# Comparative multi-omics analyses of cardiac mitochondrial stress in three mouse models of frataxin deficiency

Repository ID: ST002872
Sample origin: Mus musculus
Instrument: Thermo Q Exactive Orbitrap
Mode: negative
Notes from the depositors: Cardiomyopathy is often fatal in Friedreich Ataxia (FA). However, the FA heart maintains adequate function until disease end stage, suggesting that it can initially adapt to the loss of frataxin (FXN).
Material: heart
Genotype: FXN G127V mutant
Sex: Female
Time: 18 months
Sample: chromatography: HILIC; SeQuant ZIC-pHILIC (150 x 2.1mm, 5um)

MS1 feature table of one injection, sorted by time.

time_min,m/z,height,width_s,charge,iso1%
5.12,232.046,1.7e4,128,-,-
5.12,146.013,1.6e4,40,-,-
5.15,267.066,2.4e4,14,-,-
5.17,226.049,5.4e4,15,-,-
5.17,109.001,3.4e4,9,-,-
5.17,112.988,2.4e4,9,-,-
5.17,188.093,1.5e4,9,-,-
5.17,131.054,1.5e4,93,-,-
5.19,149.988,6.7e4,55,-,-
5.19,188.002,4.5e4,18,-,-
5.19,250.093,4.3e4,16,-,-
5.19,473.182,3.1e4,9,-,-
5.21,158.118,9.2e4,16,-,-
5.21,186.150,5.5e4,15,-,-
5.21,219.014,2.3e4,105,-,-
5.23,209.045,5.6e4,18,-,-
5.23,290.161,5.1e4,16,-,-
5.23,230.140,3.5e4,18,-,-
5.23,175.097,3.3e4,30,-,-
5.23,202.108,2.3e4,20,-,-
5.23,119.976,2.2e4,12,-,-
5.23,128.030,2.0e4,23,-,-
5.23,372.164,1.8e4,11,-,-
5.23,227.140,1.8e4,44,-,-
5.23,149.028,1.7e4,11,-,-
5.23,108.020,1.5e4,10,-,-
5.25,246.171,2.4e4,15,-,-
5.25,533.212,1.8e4,9,-,-
5.25,112.055,1.6e4,14,-,-
5.27,557.257,4.4e4,10,-,-
5.27,198.975,2.5e4,34,-,-
5.27,173.118,1.6e4,26,-,-
5.27,269.249,1.6e4,51,-,-
5.29,190.054,9.3e4,15,-,-
5.29,145.014,1.8e4,188,-,-
5.29,364.066,1.6e4,14,-,-
5.31,152.986,4.4e4,14,-,-
5.31,541.172,2.9e4,21,-,-
5.31,329.118,2.3e4,14,-,-
5.33,118.969,7.9e4,37,-,-
